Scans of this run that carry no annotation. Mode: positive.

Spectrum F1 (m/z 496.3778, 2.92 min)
#Peak m/z	relative abundance
104.1091	38
184.0744	100
478.3259	80
494.8026	27

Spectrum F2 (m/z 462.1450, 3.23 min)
#Peak m/z	relative abundance
341.0052	10
341.0209	15
418.2412	10
429.0826	30
429.0914	30
445.1069	35
445.1129	55
445.1188	100
445.1277	65
445.1367	40
462.1414	100
462.1475	80

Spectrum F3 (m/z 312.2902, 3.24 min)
#Peak m/z	relative abundance
245.2167	6
245.2233	6
263.2338	10
263.2384	12
263.2452	6
295.2622	10
312.2866	100

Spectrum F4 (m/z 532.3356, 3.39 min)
#Peak m/z	relative abundance
59.0665	4
240.0842	4
371.3260	4
404.2187	4
445.2520	4
452.4209	4
471.0950	4
473.2594	8
474.0312	4
474.2743	4
488.8775	4
532.3291	68
532.3356	100

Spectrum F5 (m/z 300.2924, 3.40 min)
#Peak m/z	relative abundance
89.0602	15
133.0829	15
283.1576	15
283.1695	100
283.1742	75
283.1790	50
283.1861	25
283.2408	5
283.2812	5
283.9760	5
285.9270	5
286.9049	5
300.2943	20

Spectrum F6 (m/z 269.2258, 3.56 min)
#Peak m/z	relative abundance
79.0579	5
84.0863	5
93.0699	5
95.0830	5
145.1030	5
173.1300	5
175.1436	5
187.1507	11
189.1624	8
199.1449	5
213.1628	11
213.1669	13
225.1085	3
225.2315	3
227.1822	5
269.2257	100

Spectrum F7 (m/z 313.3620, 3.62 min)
#Peak m/z	relative abundance
149.0199	13
179.1738	13
246.2340	13
264.2373	13
296.2691	20
313.3621	100

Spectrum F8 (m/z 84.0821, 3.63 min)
#Peak m/z	relative abundance
84.0450	4
84.0528	8
84.0787	58
84.0813	100
84.0878	25

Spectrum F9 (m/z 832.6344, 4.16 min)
#Peak m/z	relative abundance
140.0737	1
815.6017	2
832.6248	100
832.6411	71

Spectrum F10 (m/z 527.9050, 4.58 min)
#Peak m/z	relative abundance
89.0641	3
392.7563	5
519.3850	14
519.3947	14
519.4172	11
519.8875	5
526.2694	5
527.9043	100

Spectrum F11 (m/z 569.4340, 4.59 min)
#Peak m/z	relative abundance
477.3773	23
552.4656	12
569.4344	100
569.4412	72

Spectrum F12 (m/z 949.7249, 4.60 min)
#Peak m/z	relative abundance
178.1135	3
291.8364	3
849.5082	3
877.8631	3
887.8461	3
887.9640	6
888.9116	3
889.5899	3
889.6995	3
889.7627	3
890.0872	3
896.6752	3
949.7132	100
949.7307	52

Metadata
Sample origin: Homo sapiens
Preparation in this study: Plasma lipid extraction; UPLC (ACQUITY H-Class) coupled to TripleTOF 5600 mass spectrometer.
Material: plasma
Dataset: Comparable plasma lipid changes in patients with high-grade cervical intraepithelial neoplasia and patients with cervical cancer
